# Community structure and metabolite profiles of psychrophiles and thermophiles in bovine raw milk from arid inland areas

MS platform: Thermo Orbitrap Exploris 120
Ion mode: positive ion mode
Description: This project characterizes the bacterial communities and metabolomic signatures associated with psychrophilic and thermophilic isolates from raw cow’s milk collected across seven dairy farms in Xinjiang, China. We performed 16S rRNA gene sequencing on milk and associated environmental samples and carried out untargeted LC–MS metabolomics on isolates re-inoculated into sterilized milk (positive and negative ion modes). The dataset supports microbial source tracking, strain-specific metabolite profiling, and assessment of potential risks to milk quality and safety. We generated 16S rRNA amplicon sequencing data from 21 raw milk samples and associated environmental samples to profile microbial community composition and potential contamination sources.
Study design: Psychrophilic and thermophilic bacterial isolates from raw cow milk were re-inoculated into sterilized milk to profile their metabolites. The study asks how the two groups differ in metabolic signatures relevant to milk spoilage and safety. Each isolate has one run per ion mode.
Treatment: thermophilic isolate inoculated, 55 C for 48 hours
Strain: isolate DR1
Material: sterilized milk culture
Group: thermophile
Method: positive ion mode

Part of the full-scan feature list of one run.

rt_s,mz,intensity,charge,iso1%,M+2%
424,844.015,3.4e5,-,-,-
424,698.632,3.1e5,-,-,-
424,783.574,2.7e5,-,-,-
424,254.249,2.6e5,-,-,-
424,333.236,2.4e5,-,-,-
424,158.154,2.0e5,-,-,-
424,284.332,1.6e5,-,-,-
424,337.202,4.0e5,-,-,-
424,477.862,3.2e5,-,-,-
424,703.541,3.2e5,-,-,-
424,589.903,1.8e5,-,-,-
424,502.855,1.6e5,-,-,-
425,594.935,4.3e5,-,-,-
425,846.620,2.2e5,-,-,-
425,734.021,2.0e5,-,-,-
425,616.143,1.9e5,-,-,-
425,308.259,4.6e5,-,-,-
425,865.006,2.4e5,-,-,-
425,339.233,2.2e5,-,-,-
425,847.420,4.8e5,-,-,-
425,482.315,4.4e5,-,-,-
425,599.389,3.8e5,-,-,-
425,111.522,2.4e5,-,-,-
425,752.524,2.0e5,-,-,-
425,820.600,2.0e5,-,-,-
425,966.951,1.9e5,-,-,-
425,761.589,1.8e5,-,-,-
425,816.652,1.7e5,-,-,-
425,438.344,6.4e5,-,-,-
425,101.731,4.9e5,-,-,-
425,480.339,4.5e5,-,-,-
425,936.686,3.2e5,-,-,-
425,864.530,3.0e5,-,-,-
425,182.191,3.0e5,-,-,-
425,776.574,2.9e5,-,-,-
425,844.606,2.8e5,-,-,-
425,848.608,2.7e5,-,-,-
425,864.417,2.5e5,-,-,-
425,501.378,2.5e5,-,-,-
425,909.553,2.4e5,-,-,-
425,145.986,2.2e5,-,-,-
425,859.420,2.2e5,-,-,-
425,656.620,1.9e5,-,-,-
425,155.994,1.8e5,-,-,-
425,370.406,1.7e5,-,-,-
425,941.642,1.5e5,-,-,-
426,570.423,4.8e5,-,-,-
426,541.373,4.3e5,-,-,-
426,394.318,3.4e5,-,-,-
426,725.387,2.5e5,-,-,-
426,777.574,2.5e5,-,-,-
426,621.904,2.4e5,-,-,-
426,573.424,2.4e5,-,-,-
426,891.566,1.9e5,-,-,-
426,833.243,1.4e5,-,-,-
426,713.984,4.4e5,-,-,-
426,780.974,2.9e5,-,-,-
426,858.626,2.7e5,-,-,-
426,858.826,2.3e5,-,-,-
426,884.546,2.0e5,-,-,-
426,924.536,1.7e5,-,-,-
426,778.159,1.7e5,-,-,-
426,847.614,3.6e5,-,-,-
426,820.501,2.7e5,-,-,-
427,787.607,1.9e5,-,-,-
427,200.201,4.3e5,-,-,-
427,840.210,2.3e5,-,-,-
427,131.534,2.2e5,-,-,-
427,862.435,2.1e5,-,-,-
427,597.915,2.0e5,-,-,-
427,509.848,1.4e5,-,-,-
427,737.503,3.4e5,1,65,-
427,575.901,3.2e5,-,-,-
427,504.830,2.2e5,-,-,-
427,563.907,2.0e5,-,-,-
427,522.599,1.8e5,-,-,-
427,594.433,6.0e5,-,-,-
427,101.731,4.8e5,-,-,-
427,455.347,2.7e5,-,-,-
427,840.409,2.5e5,-,-,-
427,733.553,2.4e5,-,-,-
427,844.408,2.2e5,-,-,-
427,294.280,2.1e5,-,-,-
427,816.591,2.1e5,-,-,-
427,446.833,1.7e5,-,-,-
427,709.485,1.6e5,-,-,-
427,594.684,1.5e5,-,-,-
428,691.971,5.8e5,-,-,-
428,972.949,2.4e5,-,-,-
428,817.582,1.6e5,-,-,-
428,215.126,1.4e5,-,-,-
428,575.399,5.8e5,-,-,-
428,848.804,4.5e5,-,-,-
428,689.995,3.1e5,-,-,-
428,856.213,2.6e5,-,-,-
428,242.249,2.3e5,-,-,-
428,714.978,2.0e5,-,-,-
428,226.181,1.5e5,-,-,-
428,577.375,5.5e5,-,-,-
428,778.359,2.5e5,-,-,-
